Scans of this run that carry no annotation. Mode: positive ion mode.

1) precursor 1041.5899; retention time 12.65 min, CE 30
mass | 403.2234 | 842.2884
norm. int. | 86 | 100

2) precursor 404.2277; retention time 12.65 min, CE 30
mass | 59.0603 | 60.0805 | 88.1119 | 97.0644 | 242.2601
norm. int. | 46 | 37 | 100 | 32 | 32

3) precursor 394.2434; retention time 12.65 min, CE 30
mass | 75.0258 | 157.1768 | 195.1220 | 360.2036
norm. int. | 92 | 95 | 100 | 94

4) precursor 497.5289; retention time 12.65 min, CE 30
mass | 88.1124 | 89.0600 | 148.9990 | 152.9664 | 167.0515
norm. int. | 100 | 70 | 66 | 78 | 81

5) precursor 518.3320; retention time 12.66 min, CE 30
mass | 56.9080 | 70.9059 | 88.1120 | 97.0656
norm. int. | 49 | 43 | 100 | 47

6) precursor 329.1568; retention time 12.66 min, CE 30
mass | 62.8196 | 72.0805 | 74.3723 | 202.3972 | 255.7891 | 274.4767 | 288.6668
norm. int. | 79 | 100 | 81 | 97 | 92 | 87 | 78

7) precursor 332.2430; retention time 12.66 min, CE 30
mass | 50.6598 | 88.1120 | 116.6110 | 122.4563 | 124.7923 | 191.5005 | 252.6679 | 318.0962
norm. int. | 42 | 100 | 47 | 51 | 47 | 52 | 45 | 44

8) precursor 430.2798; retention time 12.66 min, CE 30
mass | 62.9249 | 66.0432 | 71.1013 | 88.1120 | 102.1278 | 149.1326 | 150.8259 | 158.8760 | 233.0066 | 327.2642 | 354.7163
norm. int. | 37 | 29 | 31 | 100 | 36 | 32 | 37 | 36 | 29 | 30 | 38

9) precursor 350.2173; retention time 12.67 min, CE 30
mass | 90.6016 | 110.9897 | 157.6647 | 185.1502 | 341.8938
norm. int. | 100 | 89 | 90 | 75 | 88

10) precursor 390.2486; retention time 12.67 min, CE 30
mass | 59.0604 | 88.1121 | 149.0232 | 167.0337
norm. int. | 13 | 25 | 100 | 11

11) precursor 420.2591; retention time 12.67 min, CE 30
mass | 50.9227 | 51.0394 | 59.0603 | 69.0492 | 88.1121 | 97.0647 | 101.8679
norm. int. | 70 | 68 | 76 | 63 | 100 | 90 | 63

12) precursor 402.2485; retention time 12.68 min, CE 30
mass | 66.3450 | 71.5396 | 88.1119 | 89.4741 | 94.7399 | 97.8883 | 102.1277 | 123.2127 | 174.7251
norm. int. | 22 | 23 | 100 | 23 | 23 | 24 | 62 | 23 | 24

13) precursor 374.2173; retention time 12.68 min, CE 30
mass | 56.7738 | 61.8052 | 83.2597 | 88.1120 | 99.0436
norm. int. | 29 | 34 | 30 | 100 | 35

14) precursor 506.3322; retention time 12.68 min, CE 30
mass | 63.3036 | 87.8417 | 88.1119 | 161.2296 | 403.9517 | 489.1764
norm. int. | 26 | 26 | 100 | 27 | 24 | 28

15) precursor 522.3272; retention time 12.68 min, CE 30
mass | 55.5619 | 88.1118 | 99.0438 | 101.4913 | 513.9750
norm. int. | 61 | 100 | 92 | 59 | 57

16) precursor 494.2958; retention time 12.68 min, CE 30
mass | 59.0605 | 97.0648 | 109.8862 | 184.8057 | 435.8529
norm. int. | 100 | 66 | 67 | 54 | 69

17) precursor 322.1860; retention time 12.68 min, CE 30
mass | 59.2411 | 90.6034 | 109.9305 | 159.1743 | 183.6089 | 307.9889
norm. int. | 90 | 73 | 80 | 100 | 84 | 81

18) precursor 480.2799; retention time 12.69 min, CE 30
mass | 59.0604 | 67.2502 | 69.1992 | 88.1122 | 105.3096 | 121.7413 | 142.8092 | 195.1384 | 257.4664
norm. int. | 43 | 47 | 38 | 100 | 41 | 43 | 49 | 40 | 39

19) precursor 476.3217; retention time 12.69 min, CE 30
mass | 59.0602 | 68.7427 | 88.1121 | 93.1991 | 127.0427 | 281.5304
norm. int. | 87 | 47 | 100 | 49 | 40 | 44

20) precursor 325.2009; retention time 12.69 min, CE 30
mass | 196.8094 | 232.8326 | 254.8638
norm. int. | 99 | 94 | 100

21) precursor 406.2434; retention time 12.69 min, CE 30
mass | 88.1121 | 90.9837 | 99.0437 | 146.1911 | 242.9415 | 353.8165
norm. int. | 100 | 38 | 44 | 39 | 39 | 39

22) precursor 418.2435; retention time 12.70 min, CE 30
mass | 74.0967 | 88.1119 | 131.0746 | 136.1000 | 139.9343 | 141.9614 | 381.2905
norm. int. | 59 | 100 | 31 | 32 | 39 | 40 | 39

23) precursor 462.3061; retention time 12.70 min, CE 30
mass | 59.0604 | 86.9970 | 88.1118 | 97.0651 | 222.1065 | 351.3654
norm. int. | 33 | 33 | 100 | 50 | 34 | 36

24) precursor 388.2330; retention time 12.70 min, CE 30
mass | 59.0604 | 88.1119 | 115.0746 | 383.9340
norm. int. | 19 | 100 | 18 | 21

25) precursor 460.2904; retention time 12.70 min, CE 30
mass | 59.0604 | 88.1117 | 96.8889 | 102.1277 | 119.0855 | 159.0660 | 383.3157
norm. int. | 42 | 76 | 46 | 54 | 100 | 73 | 65

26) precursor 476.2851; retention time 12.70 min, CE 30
mass | 52.9845 | 60.0804 | 74.0963 | 88.1121 | 102.1276 | 119.1325
norm. int. | 49 | 48 | 62 | 100 | 70 | 45

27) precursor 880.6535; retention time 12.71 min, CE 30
mass | 132.9824 | 184.0733 | 265.2716 | 281.1071 | 425.4468 | 560.6845 | 822.6094
norm. int. | 7 | 100 | 7 | 7 | 8 | 8 | 10

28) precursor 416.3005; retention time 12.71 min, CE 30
mass | 88.1121 | 102.9966 | 118.9682 | 119.0853 | 157.0207
norm. int. | 100 | 27 | 25 | 27 | 25

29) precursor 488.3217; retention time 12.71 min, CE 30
mass | 64.3944 | 69.6416 | 71.3887 | 75.2418 | 88.1120 | 157.9438 | 315.5149
norm. int. | 42 | 36 | 38 | 44 | 100 | 37 | 48

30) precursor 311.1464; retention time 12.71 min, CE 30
mass | 63.1570 | 162.0234 | 311.1446
norm. int. | 79 | 83 | 100

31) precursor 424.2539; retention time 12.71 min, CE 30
mass | 102.0610 | 133.0851 | 154.1420 | 219.9399 | 234.2878
norm. int. | 80 | 100 | 77 | 82 | 77

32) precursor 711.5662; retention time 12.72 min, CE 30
mass | 336.2194 | 570.5469
norm. int. | 11 | 100

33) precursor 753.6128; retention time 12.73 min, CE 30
mass | 164.0083 | 184.0731 | 612.5038
norm. int. | 6 | 100 | 7

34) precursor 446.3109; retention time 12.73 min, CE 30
mass | 86.9865 | 88.1118 | 102.1280 | 154.8959
norm. int. | 17 | 100 | 20 | 17

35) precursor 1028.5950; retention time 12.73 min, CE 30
mass | 119.0853 | 120.0890 | 129.0557 | 427.2506 | 723.7110
norm. int. | 100 | 12 | 10 | 17 | 9

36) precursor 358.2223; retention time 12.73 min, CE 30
mass | 53.8094 | 88.1121 | 102.1274 | 130.5111 | 243.4920 | 250.9637
norm. int. | 35 | 100 | 38 | 33 | 33 | 38

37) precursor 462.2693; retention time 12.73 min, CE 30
mass | 80.0755 | 88.1121 | 102.1275 | 104.1005 | 157.0877 | 163.8073 | 167.1058
norm. int. | 34 | 100 | 88 | 35 | 36 | 35 | 35

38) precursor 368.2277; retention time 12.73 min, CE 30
mass | 56.9625 | 128.1662 | 210.2133 | 271.1100
norm. int. | 88 | 78 | 98 | 100

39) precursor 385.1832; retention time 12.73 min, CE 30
mass | 59.0606 | 88.1118 | 97.0650 | 109.0652 | 110.9629 | 305.7133
norm. int. | 49 | 100 | 63 | 76 | 41 | 37

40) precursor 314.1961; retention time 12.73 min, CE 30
mass | 70.9884 | 88.1116 | 92.6167 | 127.5921
norm. int. | 66 | 100 | 65 | 97

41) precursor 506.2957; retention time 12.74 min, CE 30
mass | 82.1187 | 88.1119 | 97.0647 | 102.1281 | 209.8527 | 396.9209
norm. int. | 26 | 100 | 29 | 37 | 31 | 25

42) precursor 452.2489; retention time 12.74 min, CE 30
mass | 89.0591 | 130.9574 | 133.0862 | 169.0553 | 239.1489
norm. int. | 60 | 46 | 100 | 48 | 62

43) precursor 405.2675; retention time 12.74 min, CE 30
mass | 56.9614 | 59.0603 | 88.1115 | 95.9613 | 309.6920 | 347.2531 | 399.2501
norm. int. | 36 | 100 | 43 | 37 | 39 | 37 | 39

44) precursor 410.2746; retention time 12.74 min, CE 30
mass | 108.4867 | 123.0797 | 133.2864 | 146.5692 | 289.3104
norm. int. | 77 | 100 | 93 | 73 | 75

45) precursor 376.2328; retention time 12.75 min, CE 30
mass | 59.0603 | 71.9094 | 88.1121 | 97.0646 | 315.2249
norm. int. | 39 | 35 | 100 | 37 | 30

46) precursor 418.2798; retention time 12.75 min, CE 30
mass | 59.0604 | 74.0960 | 88.1121 | 99.0447 | 102.1277
norm. int. | 47 | 30 | 100 | 29 | 31

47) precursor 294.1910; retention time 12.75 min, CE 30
mass | 55.4597 | 68.8434 | 71.1814 | 90.3907 | 133.1725 | 247.1199
norm. int. | 68 | 75 | 71 | 76 | 64 | 100

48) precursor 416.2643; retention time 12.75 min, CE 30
mass | 59.0604 | 88.1120 | 102.1276 | 220.1122 | 402.7967
norm. int. | 74 | 100 | 36 | 33 | 30

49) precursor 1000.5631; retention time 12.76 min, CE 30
mass | 112.9625 | 119.0856 | 134.7121 | 170.9337 | 198.7355
norm. int. | 23 | 100 | 24 | 21 | 30

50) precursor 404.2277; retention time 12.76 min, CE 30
mass | 60.5397 | 64.3772 | 69.4788 | 74.7078 | 74.8359 | 88.1121 | 102.1282
norm. int. | 26 | 31 | 28 | 35 | 28 | 100 | 32

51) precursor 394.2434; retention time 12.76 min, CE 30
mass | 54.1183 | 56.2702 | 58.7904 | 62.5249 | 78.1466 | 112.6977 | 117.0193 | 135.7521 | 139.1347 | 237.4750
norm. int. | 100 | 77 | 87 | 83 | 76 | 82 | 99 | 85 | 90 | 96

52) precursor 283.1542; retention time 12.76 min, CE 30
mass | 52.2192 | 57.1401 | 95.9098 | 158.2939 | 253.0836
norm. int. | 84 | 89 | 82 | 88 | 100

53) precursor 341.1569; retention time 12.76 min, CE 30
mass | 69.0853 | 113.0619 | 137.0980 | 184.0117 | 215.8642
norm. int. | 98 | 86 | 95 | 100 | 99

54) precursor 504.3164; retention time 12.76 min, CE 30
mass | 59.0600 | 88.1120 | 97.0647 | 99.0435 | 255.2433 | 263.0831 | 306.3672
norm. int. | 38 | 100 | 27 | 33 | 28 | 32 | 34

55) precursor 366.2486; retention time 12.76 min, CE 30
mass | 63.1762 | 82.8707 | 188.0174 | 196.5296 | 256.4034 | 265.6831
norm. int. | 83 | 85 | 92 | 93 | 79 | 100

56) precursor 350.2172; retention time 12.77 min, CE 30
mass | 50.0477 | 60.0355 | 111.9414 | 119.9528 | 119.9632 | 123.0797 | 145.1711 | 152.8908 | 161.9447
norm. int. | 80 | 82 | 80 | 88 | 100 | 77 | 73 | 76 | 79

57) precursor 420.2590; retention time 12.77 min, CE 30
mass | 74.0961 | 88.1117 | 191.8214 | 309.2155
norm. int. | 100 | 93 | 76 | 71

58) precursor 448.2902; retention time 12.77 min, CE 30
mass | 88.1119 | 97.0644 | 102.1273 | 198.9395
norm. int. | 100 | 13 | 10 | 11

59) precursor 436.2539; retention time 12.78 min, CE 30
mass | 60.0000 | 71.0853 | 74.0970 | 149.0231 | 167.0341 | 371.0777
norm. int. | 8 | 18 | 8 | 100 | 24 | 8

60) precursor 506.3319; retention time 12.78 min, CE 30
mass | 55.4345 | 71.4830 | 88.1121 | 99.0437 | 125.4609 | 192.6794 | 197.6925 | 212.4372 | 431.8795
norm. int. | 25 | 23 | 100 | 35 | 24 | 25 | 25 | 24 | 26

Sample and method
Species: Caenorhabditis elegans
Acquired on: Thermo Orbitrap ID-X Tribrid
Method: positive mode lipidomics, C18
Material: whole worms (day 1 adults)
Medium: NGM plates with OP50, 51 mM NaCl
Time: day 1 adult
Genotype: osm-8(dr170) mutant
Sample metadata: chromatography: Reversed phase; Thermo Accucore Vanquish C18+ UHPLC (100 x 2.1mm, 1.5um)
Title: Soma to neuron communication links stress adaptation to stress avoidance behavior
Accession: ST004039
